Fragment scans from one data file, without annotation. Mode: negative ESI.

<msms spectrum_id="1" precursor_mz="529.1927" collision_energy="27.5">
<peak_mz>223.0972 179.1070 57.0332 99.0440 305.0878 59.0125 125.0235 101.0234 61.9870 71.0126 161.0446 135.1169 385.1536 143.0339 113.0236 161.0965 529.1903 203.1070 73.0282 89.0230 168.0298 85.0283 203.0563 427.1594 224.0995 180.1105 111.0074 83.0127</peak_mz>
<abundance>100.0 88.6 59.2 50.9 44.3 42.1 30.7 29.3 22.2 21.6 18.8 16.7 15.4 11.9 10.6 10.2 10.0 9.8 9.2 8.7 7.7 7.1 6.7 6.7 6.4 6.3 5.1 4.9</abundance>
</msms>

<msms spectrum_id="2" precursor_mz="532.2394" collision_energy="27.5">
<peak_mz>61.9870 196.8943 112.9871 78.9577 154.9975 96.9588 277.2160 152.9949 433.2229 87.0076 180.8983 83.0126 72.9916 142.9974 289.2160 170.9228 59.0125 111.0070 361.2364 126.8676 195.0786 242.8278</peak_mz>
<abundance>100.0 29.9 13.1 8.9 7.7 6.5 5.7 3.5 3.1 2.2 2.2 2.1 1.5 1.5 1.4 1.3 1.2 1.2 1.2 1.1 1.1 1.0</abundance>
</msms>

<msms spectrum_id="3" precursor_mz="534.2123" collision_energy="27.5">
<peak_mz>306.0766 143.0453 128.0342 272.0891 74.0234 99.0553 61.9871 160.0065 254.0781 179.0456 210.0880 288.0658 58.0285 307.0793 177.0327 86.0235 146.0451 135.0554 87.0550 153.0657 534.2122 141.0659 167.0456 145.0607 503.1670 127.0502 112.0393 167.0815</peak_mz>
<abundance>100.0 51.6 37.3 22.3 16.0 13.7 12.6 12.4 12.3 12.0 10.4 7.8 6.7 6.7 5.6 5.5 4.7 3.6 3.5 3.5 3.4 3.3 3.3 3.2 3.2 3.1 2.8 2.7</abundance>
</msms>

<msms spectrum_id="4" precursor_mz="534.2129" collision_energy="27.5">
<peak_mz>306.0767 143.0453 128.0343 272.0890 74.0235 99.0553 160.0066 179.0457 254.0783 210.0878 58.0285 288.0660 86.0235 307.0796 146.0450 177.0336 153.0663 127.0503 135.0553 141.0661 145.0612 167.0452 87.0551 167.0819 101.0709 109.0396 166.0976 185.0565</peak_mz>
<abundance>100.0 55.9 40.9 21.3 18.0 14.7 14.7 13.4 13.4 12.7 8.0 7.7 7.5 6.9 5.6 5.4 5.1 4.2 4.0 3.6 3.5 3.3 3.1 2.7 2.5 2.4 2.4 2.2</abundance>
</msms>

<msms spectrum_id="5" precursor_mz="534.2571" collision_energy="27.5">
<peak_mz>490.2309 375.2035 114.0186 59.0125 534.2556 210.1243 131.0452 71.0125 89.0232 168.1135 101.0233 129.1023 70.0285 186.1242 373.2598 146.0602 115.0503 96.0079 491.2332 113.0343 119.0340 241.1344 113.0230 258.1607 357.1926 472.2207 73.0394 85.0283</peak_mz>
<abundance>100.0 75.0 50.2 43.9 42.0 39.9 38.2 37.7 29.7 28.9 25.5 25.5 25.1 21.8 21.7 20.2 18.9 18.6 17.5 16.6 15.7 15.1 15.0 14.1 13.8 11.6 11.0 9.5</abundance>
</msms>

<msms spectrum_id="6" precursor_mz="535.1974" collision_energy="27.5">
<peak_mz>535.1968 134.0363 193.0500 135.0445 160.0157 179.0343 133.0286 175.0393 331.1913 61.9870 161.0237 137.0235 117.0337 132.0208 520.1718 178.0262 149.0599 59.0126 147.0446 121.0283 207.0655 136.0157 139.0391 101.0230 119.0490 71.0125 73.0280 70.0184</peak_mz>
<abundance>100.0 63.7 29.1 20.9 16.1 14.2 12.4 10.6 10.4 9.3 8.3 7.2 5.7 5.7 5.3 4.7 4.3 4.2 4.0 3.5 3.1 2.9 2.8 2.0 2.0 1.9 1.9 1.8</abundance>
</msms>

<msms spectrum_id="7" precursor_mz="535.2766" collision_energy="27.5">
<peak_mz>491.2863 59.0126 61.9871 71.0125 96.9687 287.2225 449.2779 101.0234 78.9579 96.9588 89.0234 73.0283 493.3012 87.0075 492.2878 85.0284 113.0231 431.2647 57.0331 116.9273 72.9917 83.0127 88.9872 85.9996</peak_mz>
<abundance>100.0 95.4 57.6 52.5 44.7 43.9 37.0 30.8 30.7 20.8 20.6 17.0 16.4 16.2 14.4 13.7 13.2 13.0 11.0 10.1 9.0 8.6 7.1 6.3</abundance>
</msms>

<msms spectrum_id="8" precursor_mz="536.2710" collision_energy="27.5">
<peak_mz>61.9870</peak_mz>
<abundance>100.0</abundance>
</msms>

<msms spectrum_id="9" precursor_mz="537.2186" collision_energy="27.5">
<peak_mz>59.0125 101.0232 73.0282 71.0125 493.2291 89.0231 83.0126 61.9870 161.0445 81.0334 113.0232 209.1537 271.1565 99.0436 119.0338 143.0338 177.0552 250.9427 217.1088 70.9102</peak_mz>
<abundance>100.0 71.5 68.6 62.5 59.2 26.4 26.1 20.7 14.8 13.1 9.6 9.1 8.1 7.5 7.1 6.4 6.3 5.3 5.0 4.4</abundance>
</msms>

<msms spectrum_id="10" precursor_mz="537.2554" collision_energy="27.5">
<peak_mz>213.1491 341.1089 59.0125 71.0125 87.0076 89.0232 113.0234 101.0232 179.0554 195.1385 323.0983 183.1384 73.0282 85.0282 227.1648 255.1603 119.0339 83.0125 214.1526 161.0446 237.1494 143.0340 342.1124 209.1539 537.2552 167.1433 197.1540 61.9870</peak_mz>
<abundance>100.0 50.5 34.1 33.4 33.0 32.4 21.6 20.9 13.7 13.7 12.9 12.4 10.7 9.5 9.4 9.1 8.9 8.3 7.7 7.5 5.8 5.2 4.3 4.1 3.6 2.7 2.7 2.6</abundance>
</msms>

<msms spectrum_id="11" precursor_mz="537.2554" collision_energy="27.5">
<peak_mz>213.1491 89.0232 341.1088 59.0125 71.0125 101.0232 113.0233 179.0553 119.0339 183.1383 195.1383 214.1524 87.0076 323.0982 85.0283 161.0447 537.2542 143.0340 342.1114 255.1602 83.0126 72.9918 73.0282 58.0047 131.0338 95.0126 149.0445 227.1645</peak_mz>
<abundance>100.0 37.7 34.6 33.1 32.0 16.1 14.4 14.1 13.1 12.1 11.6 8.2 7.8 7.3 5.5 5.5 5.0 4.5 2.8 2.7 2.5 2.3 2.3 2.1 1.9 1.7 1.7 1.5</abundance>
</msms>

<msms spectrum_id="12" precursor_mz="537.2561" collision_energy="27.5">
<peak_mz>255.2327 61.9870 452.2782 78.9578 537.2560 196.0374 256.2361 453.2794 140.0112 279.2318 152.9947 96.9687 96.9588 214.0471 122.0005 291.6775 314.1183 327.7569 333.8092 340.2079 426.6636</peak_mz>
<abundance>100.0 68.5 46.4 22.9 20.9 10.7 10.2 6.4 5.1 5.1 4.6 1.7 1.5 1.4 1.1 1.0 1.0 1.0 1.0 1.0 1.0</abundance>
</msms>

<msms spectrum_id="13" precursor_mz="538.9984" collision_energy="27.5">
<peak_mz>217.0025 374.9922 59.0125 174.9916 201.0255 375.9946 218.0056 70.9280 78.9582 124.9174 226.1158 283.8441 342.9689</peak_mz>
<abundance>100.0 72.5 56.7 25.9 5.9 4.1 2.9 2.6 1.2 1.0 1.0 1.0 1.0</abundance>
</msms>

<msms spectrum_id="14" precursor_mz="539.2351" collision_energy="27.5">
<peak_mz>89.0232 88.9868 61.9870 59.0125 88.0028 211.1334 60.9917 72.9918 87.0075 90.0184 71.0125 101.0233 213.1494 253.0937 504.2173 73.0283 75.0074 113.0231 90.0267 119.0339 161.0441 85.0281 57.0331 103.0386 99.0443 291.9872 481.3051 351.7407</peak_mz>
<abundance>100.0 49.5 35.4 18.3 12.6 9.1 7.8 7.7 6.8 5.8 4.8 4.5 3.8 2.8 2.3 2.2 2.2 2.1 2.0 1.8 1.8 1.7 1.6 1.5 1.4 1.4 1.3 1.2</abundance>
</msms>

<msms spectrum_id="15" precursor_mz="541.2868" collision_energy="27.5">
<peak_mz>481.2655 59.0125 101.0232 71.0126 89.0232 482.2687 113.0234 119.0340 85.0283 319.2128 73.0282 179.0553 83.0124 143.0343 99.0076 185.0450 313.2397 161.0442 57.0331 61.9870 97.0285 541.2817 72.9919 87.0076 95.0126 125.0231 55.0175 183.1396</peak_mz>
<abundance>100.0 48.2 34.8 30.1 24.8 14.4 11.9 11.2 10.8 10.5 8.1 6.3 5.6 5.5 4.2 3.7 3.4 3.0 2.8 2.5 2.4 2.3 2.2 2.1 2.1 2.1 1.9 1.7</abundance>
</msms>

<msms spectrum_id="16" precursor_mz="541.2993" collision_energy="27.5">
<peak_mz>541.2991 145.0610 186.0878 196.1449 144.0770 127.0503 88.9869 327.2401 129.1023 168.0771 128.0343 309.2302 214.1560 129.0659 87.0551 126.0662 109.0395 84.0443 73.0394 61.9870 225.1602 523.2898 60.9918 110.0235 240.1352 384.2616 101.0709 125.0346</peak_mz>
<abundance>100.0 26.5 19.8 15.2 14.5 14.4 11.7 8.3 8.0 7.8 6.1 6.0 5.3 4.8 4.7 4.4 4.0 3.8 3.7 2.9 2.9 2.4 2.2 2.2 2.1 2.1 2.0 1.9</abundance>
</msms>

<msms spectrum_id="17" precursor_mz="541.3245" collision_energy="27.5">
<peak_mz>88.9868 60.9918 89.0231 88.0028 59.0124 61.9869 72.9917 449.3115 89.9899 451.3304 75.0074 90.0184</peak_mz>
<abundance>100.0 14.4 10.3 4.6 2.0 2.0 1.5 1.5 1.3 1.3 1.1 1.0</abundance>
</msms>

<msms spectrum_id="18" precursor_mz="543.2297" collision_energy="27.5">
<peak_mz>59.0125 543.2292 89.0232 71.0126 101.0232 119.0340 113.0233 381.1761 249.1347 85.0282 179.0559 161.0444 73.0283 143.0340 72.9919 87.0074 83.0125 95.0126 159.0292 382.1805 99.0079 125.0234 193.0506 83.0242 134.0367 121.0779 480.1742 97.0279</peak_mz>
<abundance>100.0 94.4 89.0 79.9 57.1 41.9 39.3 35.6 24.2 21.8 19.6 12.5 12.3 11.2 10.0 7.4 5.2 5.2 4.7 4.7 4.6 4.4 4.4 4.1 4.0 3.7 3.6 3.4</abundance>
</msms>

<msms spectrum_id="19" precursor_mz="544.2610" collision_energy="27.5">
<peak_mz>61.9870 309.2071 197.1177 253.0927 291.1966 59.0125 111.0804 71.0124 101.0233 89.0233 211.1341 169.1226</peak_mz>
<abundance>100.0 15.0 14.9 7.0 4.5 3.7 2.6 2.3 2.0 1.5 1.3 1.2</abundance>
</msms>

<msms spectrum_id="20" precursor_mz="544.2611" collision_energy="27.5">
<peak_mz>61.9870</peak_mz>
<abundance>100.0</abundance>
</msms>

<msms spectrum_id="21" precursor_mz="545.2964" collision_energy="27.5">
<peak_mz>309.2071 253.0926 291.1967 61.9870 59.0125 197.1177 310.2108 71.0125 101.0232 89.0231 195.1387 221.1537 161.0447 113.0235 85.0283 171.1020 111.0806 57.0332 119.0337 73.0282 273.1854 545.2948 239.1639 109.0648 223.1344 97.0282 179.0551 254.0971</peak_mz>
<abundance>100.0 46.0 29.3 23.6 18.2 14.4 10.7 10.6 10.4 10.1 9.2 7.1 7.0 5.9 4.8 4.6 3.8 3.2 3.0 2.8 2.8 2.5 2.3 2.2 2.2 2.1 2.1 2.0</abundance>
</msms>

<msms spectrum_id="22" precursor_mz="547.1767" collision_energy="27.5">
<peak_mz>196.8941 78.9577 547.1768 193.9070 179.8914 99.9246 115.9196 194.9152 180.8994 116.9274 110.9842 529.1666 167.0105 178.8834 543.1461 210.9097 197.8946 164.9949 279.2327 379.2854 266.9370 250.9411 71.0124 248.9274 249.9341 181.9063 267.9440 499.1561</peak_mz>
<abundance>100.0 95.5 85.5 40.4 33.5 28.8 23.8 22.2 18.1 17.2 16.9 15.6 10.1 8.4 8.3 7.0 5.7 5.2 4.8 4.8 4.7 4.5 4.1 3.8 3.8 3.5 3.5 2.9</abundance>
</msms>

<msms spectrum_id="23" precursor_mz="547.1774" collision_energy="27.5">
<peak_mz>196.8943 78.9578 547.1774 193.9072 179.8916 99.9247 194.9155 115.9197 180.8997 110.9842 116.9274 529.1672 178.8839 279.2332 210.9101 167.0110 543.1456 197.8945 164.9949 266.9374 249.9341 71.0124 181.9078 250.9410 267.9450 248.9269 236.9262 530.1702</peak_mz>
<abundance>100.0 97.0 73.6 47.6 32.8 28.7 21.9 20.2 19.8 17.8 17.8 17.1 12.5 9.7 7.9 7.7 7.5 6.1 5.5 5.4 5.3 5.2 5.0 4.2 4.2 3.9 3.8 3.7</abundance>
</msms>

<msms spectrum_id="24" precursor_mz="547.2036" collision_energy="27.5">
<peak_mz>223.0970 179.1069 59.0125 71.0126 113.0236 89.0233 161.0963 101.0231 385.1486 96.9587 85.0281 265.1090 161.0436 180.1098 135.1169 57.0331 224.1006 111.0074 203.1078 221.1173 119.0342 61.9869 143.0339 119.0490 325.1293 133.1010 95.0128 177.1262</peak_mz>
<abundance>100.0 99.4 38.8 37.6 34.2 26.6 25.6 23.1 20.1 18.6 15.9 14.3 11.8 10.7 10.1 10.0 10.0 9.6 8.7 8.5 8.2 7.7 7.5 6.9 6.6 6.1 5.9 5.6</abundance>
</msms>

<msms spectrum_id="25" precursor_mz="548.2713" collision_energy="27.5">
<peak_mz>61.9870 69.3856 250.1892</peak_mz>
<abundance>100.0 1.2 1.1</abundance>
</msms>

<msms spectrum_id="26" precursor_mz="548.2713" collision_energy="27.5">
<peak_mz>61.9870 69.3818</peak_mz>
<abundance>100.0 1.1</abundance>
</msms>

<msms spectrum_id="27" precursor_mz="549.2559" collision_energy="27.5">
<peak_mz>505.2653 61.9871 59.0126 71.0126 463.2563 101.0234 301.2025 57.0332 283.1931 221.1904 89.0234 265.1806 125.0229 445.2436 506.2695 73.0282 85.0281 513.5660 99.0440 78.9573 306.3062 59.0150 87.0077 149.0443 458.3100 330.0232</peak_mz>
<abundance>100.0 51.2 42.7 31.1 29.7 19.7 16.0 13.9 13.6 13.5 13.3 10.7 9.6 9.5 9.2 8.3 8.3 8.2 8.1 7.7 7.2 6.9 6.4 6.3 6.1 5.7</abundance>
</msms>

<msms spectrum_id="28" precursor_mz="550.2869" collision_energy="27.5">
<peak_mz>61.9870 252.2050</peak_mz>
<abundance>100.0 1.0</abundance>
</msms>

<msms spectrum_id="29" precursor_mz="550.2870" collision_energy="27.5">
<peak_mz>61.9870 252.2045</peak_mz>
<abundance>100.0 1.1</abundance>
</msms>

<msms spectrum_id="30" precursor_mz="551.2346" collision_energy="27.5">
<peak_mz>183.1383 227.1285 551.2345 59.0125 89.0232 71.0125 165.1277 101.0232 113.0234 341.1087 371.1702 119.0340 100.0391 61.9870 237.1494 179.0555 184.1422 85.0283 228.1321 281.1397 263.1291 73.0282 161.0447 209.1178 143.0337 97.0285 111.0805 389.1817</peak_mz>
<abundance>100.0 90.2 76.0 40.6 32.7 32.3 31.7 30.2 13.6 12.5 12.2 10.3 10.1 9.8 8.3 8.2 7.8 6.2 5.9 5.3 5.0 4.4 4.3 4.2 3.1 3.0 3.0 3.0</abundance>
</msms>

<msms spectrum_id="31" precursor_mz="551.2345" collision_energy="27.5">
<peak_mz>227.1284 183.1383 59.0125 165.1277 71.0125 101.0233 89.0233 389.1825 251.1288 85.0282 113.0231 73.0282 293.1403 228.1321 57.0332 263.1298 207.1374 119.0338 329.1588 161.0447 281.1398 329.2327 179.0554 299.1493 209.1174 507.2832 72.9918 111.0800</peak_mz>
<abundance>100.0 66.7 40.7 27.7 22.3 20.6 18.1 13.8 12.1 11.5 10.1 8.4 6.3 5.6 5.4 5.1 4.6 4.5 4.5 4.2 4.2 4.1 3.7 3.6 3.4 3.4 3.0 3.0</abundance>
</msms>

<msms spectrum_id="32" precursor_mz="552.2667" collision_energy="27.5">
<peak_mz>61.9870 59.0126</peak_mz>
<abundance>100.0 2.0</abundance>
</msms>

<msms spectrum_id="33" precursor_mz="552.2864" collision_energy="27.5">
<peak_mz>277.2173 502.2942 253.2171 78.9578 478.2941 59.0125 503.2971 224.0690 278.2207 152.9949 254.2211 168.0422 242.0802 479.2974 224.0487 225.0732</peak_mz>
<abundance>100.0 73.3 59.7 34.3 14.9 13.6 13.5 12.7 12.3 5.8 5.8 5.4 4.3 2.6 1.2 1.0</abundance>
</msms>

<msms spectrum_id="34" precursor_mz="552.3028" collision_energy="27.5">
<peak_mz>61.9870 242.0795 78.9578 478.2931 253.2165 59.0125 168.0424 254.2202 152.9949 255.2335</peak_mz>
<abundance>100.0 5.7 4.9 4.9 3.2 2.6 1.7 1.6 1.5 1.5</abundance>
</msms>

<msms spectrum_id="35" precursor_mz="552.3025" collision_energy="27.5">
<peak_mz>61.9870 254.2207 80.9640</peak_mz>
<abundance>100.0 1.1 1.0</abundance>
</msms>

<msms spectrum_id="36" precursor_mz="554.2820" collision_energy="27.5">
<peak_mz>61.9870</peak_mz>
<abundance>100.0</abundance>
</msms>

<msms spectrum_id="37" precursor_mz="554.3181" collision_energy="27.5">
<peak_mz>61.9870 80.9639 225.0070 94.9797 164.9857 79.9559 255.2319 71.0126 78.9846 148.9903 256.2350 134.9746 152.9854 122.9744 480.3114 125.0225 257.2390</peak_mz>
<abundance>100.0 20.8 5.1 4.0 3.0 2.9 2.9 2.0 1.9 1.9 1.8 1.5 1.3 1.2 1.2 1.0 1.0</abundance>
</msms>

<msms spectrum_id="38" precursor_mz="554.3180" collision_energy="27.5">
<peak_mz>61.9870 80.9639 94.9796 225.0070 164.9857 79.9560 71.0126 78.9847 255.2324 152.9852 256.2361 148.9904 134.9750 106.9796 85.0283 257.2394 299.0445 122.9747 206.9976</peak_mz>
<abundance>100.0 21.9 5.5 5.2 4.4 3.2 2.5 2.3 2.1 2.0 2.0 1.9 1.8 1.5 1.1 1.1 1.1 1.0 1.0</abundance>
</msms>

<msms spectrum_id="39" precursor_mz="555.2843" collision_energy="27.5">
<peak_mz>555.2841 80.9639 225.0069 94.9796 164.9855 79.9561 71.0125 152.9855 78.9846 148.9906 134.9748 299.0439 122.9746 106.9797 125.0232 85.0283 206.9964 101.0232 87.0074 255.2332 73.0281 97.0282 136.9903 63.9610 96.9590 81.0332 99.0075</peak_mz>
<abundance>100.0 73.9 16.6 16.4 13.7 9.7 7.1 6.6 6.3 5.5 4.9 3.3 3.2 3.0 3.0 2.9 2.6 2.4 2.2 2.2 1.6 1.6 1.6 1.2 1.1 0.9 0.9</abundance>
</msms>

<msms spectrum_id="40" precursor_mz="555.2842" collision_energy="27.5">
<peak_mz>555.2839 80.9639 225.0069 94.9796 164.9854 79.9560 152.9854 71.0125 78.9846 148.9906 122.9748 134.9747 125.0233 255.2325 206.9964 85.0283 101.0233 182.9959 299.0448 106.9797 87.0074 61.9870 243.0173 73.0282 97.0283 63.9610 96.9587 136.9905</peak_mz>
<abundance>100.0 59.7 16.0 14.6 11.2 9.2 6.8 6.1 5.8 5.5 5.2 4.2 3.4 3.2 3.1 2.9 2.6 2.4 2.3 2.2 2.1 2.0 1.7 1.6 1.4 1.2 1.2 1.2</abundance>
</msms>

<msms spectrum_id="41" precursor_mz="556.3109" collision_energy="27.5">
<peak_mz>277.2173 279.2332 253.0918 78.9577 504.3121 75.0075 278.2195 89.0232 59.0124 284.8802 152.9941 253.1164 193.2318 61.9868 71.0550</peak_mz>
<abundance>100.0 60.3 19.7 16.4 15.1 13.7 10.4 7.5 7.4 7.3 7.2 7.1 6.3 6.2 5.9</abundance>
</msms>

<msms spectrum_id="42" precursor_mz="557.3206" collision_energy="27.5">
<peak_mz>61.9870 255.2328 480.3105</peak_mz>
<abundance>100.0 1.8 1.0</abundance>
</msms>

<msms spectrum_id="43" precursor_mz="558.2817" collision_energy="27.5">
<peak_mz>279.2329 476.2786 280.2359 78.9578 477.2807 196.0375 214.0477 140.0115 152.9951</peak_mz>
<abundance>100.0 28.2 13.2 11.2 4.5 3.5 3.5 2.9 2.0</abundance>
</msms>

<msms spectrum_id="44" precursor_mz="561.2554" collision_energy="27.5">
<peak_mz>237.1493 59.0125 341.1089 89.0232 71.0126 113.0235 101.0233 61.9870 179.0553 119.0338 193.0494 123.0805 97.0648 85.0284 87.0075 69.0333 134.0361 323.0977 73.0282 161.0445 279.1610 178.0263 143.0337 238.1524 83.0127 72.9918 150.0679 58.0046</peak_mz>
<abundance>100.0 61.2 48.0 45.7 44.6 22.2 22.1 20.6 18.4 16.7 15.0 13.6 11.6 9.6 9.3 9.1 7.8 7.0 6.6 6.4 6.0 5.7 5.4 5.4 5.3 5.0 4.4 3.3</abundance>
</msms>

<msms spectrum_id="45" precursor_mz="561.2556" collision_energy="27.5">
<peak_mz>279.2329 61.9870 476.2782 561.2562 78.9578 280.2366 70.0887 364.2092 477.2801 140.0108 214.0483 152.9949 59.0125 196.0379 71.8855 129.8760 147.9600 174.8778</peak_mz>
<abundance>100.0 69.4 31.6 18.9 12.3 10.7 4.6 4.3 3.9 3.3 3.1 2.4 1.2 1.1 1.0 1.0 1.0 1.0</abundance>
</msms>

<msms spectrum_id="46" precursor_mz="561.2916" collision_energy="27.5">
<peak_mz>75.0075 365.2700 78.9577 199.1331 196.0370 61.9870 72.9919 76.0107 279.1955</peak_mz>
<abundance>100.0 11.8 3.1 3.0 1.9 1.7 1.4 1.2 1.0</abundance>
</msms>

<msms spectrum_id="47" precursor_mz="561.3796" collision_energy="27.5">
<peak_mz>183.1383 277.2172 165.1276 561.3806 301.1651 278.2209 184.1417 227.1285 209.1179 69.8819 283.1553 111.0803</peak_mz>
<abundance>100.0 71.9 13.7 8.7 7.9 6.8 6.7 6.7 6.3 2.4 1.4 1.0</abundance>
</msms>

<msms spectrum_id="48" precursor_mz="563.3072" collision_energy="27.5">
<peak_mz>75.0075 265.2172 490.2952 78.9576 59.0125 76.0110 72.9920</peak_mz>
<abundance>100.0 5.5 3.4 1.6 1.5 1.3 1.2</abundance>
</msms>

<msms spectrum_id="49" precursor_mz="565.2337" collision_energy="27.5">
<peak_mz>357.1455 547.2231 96.0079 98.0235 130.0863 189.0696 99.0552 358.1488 138.0915 260.1286 216.1389 141.0660 548.2260 200.0708 565.2350 131.0493 259.1448 109.0157 204.0897 375.1556 70.0285 147.0587 244.0618 81.0208 295.1460 82.0649 313.1560 161.0345</peak_mz>
<abundance>100.0 39.8 34.6 30.5 22.8 17.6 12.6 11.6 10.1 9.2 9.1 8.4 7.1 6.3 5.3 5.1 5.0 4.3 3.8 3.2 3.0 3.0 3.0 2.9 2.9 2.8 2.7 2.5</abundance>
</msms>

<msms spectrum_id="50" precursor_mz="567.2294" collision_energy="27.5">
<peak_mz>423.1872 59.0125 113.0233 71.0126 101.0233 57.0333 89.0232 85.0283 161.0447 567.2285 99.0440 465.1985 125.0234 424.1910 73.0283 179.0552 119.0337 83.0127 95.0127 143.0340 203.0555 61.9871 99.0071 405.1756 72.9918 261.1338 87.0074 193.0498</peak_mz>
<abundance>100.0 49.0 48.7 47.2 44.1 40.5 30.1 22.5 19.2 17.9 14.4 14.3 13.7 11.1 9.2 8.8 8.4 8.0 5.8 5.2 5.2 4.7 4.5 3.8 3.1 3.0 2.9 2.5</abundance>
</msms>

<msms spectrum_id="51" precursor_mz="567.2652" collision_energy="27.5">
<peak_mz>567.2656 89.0232 59.0125 99.0076 71.0125 149.0446 101.0233 73.0282 61.9870 131.0341 191.0553 193.1595 116.9276 99.0440 113.0232 75.0074 85.0281 125.0232 81.0333 251.0774 117.0295 72.9917 115.0391 117.0182 74.0234 58.0046 87.0074 57.0332</peak_mz>
<abundance>100.0 65.7 48.3 46.3 43.8 39.8 26.4 21.2 15.3 14.5 14.4 8.4 5.1 4.6 4.6 4.5 4.4 4.4 3.9 3.4 3.1 2.9 2.8 2.7 2.5 2.3 2.1 2.0</abundance>
</msms>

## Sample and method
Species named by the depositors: Polygonatum cyrtonema
Mass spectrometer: Q Exactive
Study: Reference metabolome of Polygonatum cyrtonema, several tissues, redundant spectra removed
